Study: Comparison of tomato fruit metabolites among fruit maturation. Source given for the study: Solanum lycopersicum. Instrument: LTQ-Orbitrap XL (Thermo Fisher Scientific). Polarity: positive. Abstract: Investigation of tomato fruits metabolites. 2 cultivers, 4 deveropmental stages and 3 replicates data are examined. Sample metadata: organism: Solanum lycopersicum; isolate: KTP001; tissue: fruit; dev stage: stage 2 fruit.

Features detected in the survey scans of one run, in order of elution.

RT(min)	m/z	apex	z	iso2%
7.63	469.145	1.3e5	1	-
7.63	327.116	5.2e4	-	-
7.63	235.176	4.9e4	-	-
7.63	102.090	4.4e4	-	-
7.63	577.692	3.7e4	-	-
7.66	811.418	4.1e4	-	-
7.66	204.123	3.4e4	-	-
7.66	167.107	3.4e4	-	-
7.69	199.299	6.1e4	-	-
7.78	149.074	5.2e4	-	-
7.78	262.165	5.1e4	-	-
7.81	199.294	6.2e4	-	-
7.81	279.137	4.6e4	-	-
7.81	199.292	3.5e4	-	-
7.84	282.155	5.2e4	-	-
7.84	233.081	5.1e4	-	-
7.86	292.212	9.0e4	-	-
7.86	167.070	4.3e4	-	-
7.86	411.060	3.4e4	-	-
7.86	275.091	3.4e4	-	-
7.89	327.108	1.2e5	1	-
7.89	344.134	5.0e4	-	-
7.89	392.155	4.0e4	-	-
7.89	577.745	3.4e4	-	-
7.89	217.097	3.3e4	-	-
7.92	147.044	1.3e5	-	-
7.95	362.144	2.0e5	1	-
7.95	405.175	4.8e4	-	-
8.02	295.139	8.5e4	-	-
8.02	199.296	6.4e4	-	-
8.02	577.900	4.6e4	-	-
8.02	327.095	3.3e4	-	-
8.05	312.165	6.4e4	-	-
8.05	577.796	4.9e4	-	-
8.05	577.765	3.2e4	-	-
8.08	517.155	5.7e4	-	-
8.11	181.050	1.7e5	1	-
8.11	163.039	9.1e4	-	-
8.14	327.087	5.2e4	-	-
8.14	235.176	4.7e4	-	-
8.14	427.055	4.3e4	-	-
8.17	577.974	5.1e4	-	-
8.17	144.066	3.4e4	-	-
8.20	266.162	2.6e5	2	-
8.20	531.318	9.4e4	1	-
8.20	577.808	3.2e4	-	-
8.24	199.297	6.9e4	-	-
8.27	343.102	9.7e4	1	-
8.27	464.176	8.5e4	1	-
8.27	190.090	3.2e4	-	-
8.30	436.342	5.6e4	-	-
8.30	577.941	3.2e4	-	-
8.33	362.144	2.3e5	1	-
8.33	325.092	1.4e5	1	-
8.33	141.959	1.2e5	-	-
8.33	503.146	7.3e4	1	-
8.33	577.986	4.8e4	-	-
8.36	327.078	5.3e4	-	-
8.39	199.298	7.2e4	-	-
8.39	578.029	3.5e4	-	-
8.39	127.075	3.4e4	-	-
8.39	578.005	3.4e4	-	-
8.42	117.091	5.9e4	-	-
8.42	283.154	3.3e4	-	-
8.45	342.176	1.6e5	1	-
8.45	163.097	1.5e5	1	-
8.45	325.149	1.3e5	-	-
8.45	405.175	1.1e5	1	-
8.45	387.165	1.0e5	1	-
8.45	271.118	8.4e4	-	-
8.45	325.113	8.0e4	-	-
8.45	577.865	3.6e4	-	-
8.45	237.187	3.2e4	-	-
8.48	225.112	1.6e5	-	-
8.48	422.202	4.7e4	-	-
8.48	253.107	3.7e4	-	-
8.51	207.102	1.3e5	-	-
8.51	261.087	5.2e4	-	-
8.51	416.373	3.2e4	-	-
8.58	578.200	3.2e4	-	-
8.61	235.184	5.6e4	-	-
8.64	179.070	6.4e4	-	-
8.67	460.265	5.6e4	-	-
8.67	335.134	5.3e4	-	-
8.67	467.189	4.2e4	-	-
8.70	247.133	8.5e4	-	-
8.70	490.265	3.8e4	-	-
8.76	180.102	4.0e4	-	-
8.76	788.334	3.2e4	-	-
8.79	113.132	1.1e5	-	-
8.79	306.118	5.7e4	-	-
8.79	183.031	3.7e4	-	-
8.79	577.998	3.7e4	-	-
8.79	190.050	3.3e4	-	-
8.79	190.072	3.3e4	-	-
8.82	147.044	2.2e5	1	-
8.82	309.097	1.0e5	1	-
8.82	577.859	3.7e4	-	-
8.82	190.060	3.7e4	-	-
8.82	327.108	3.6e4	-	-
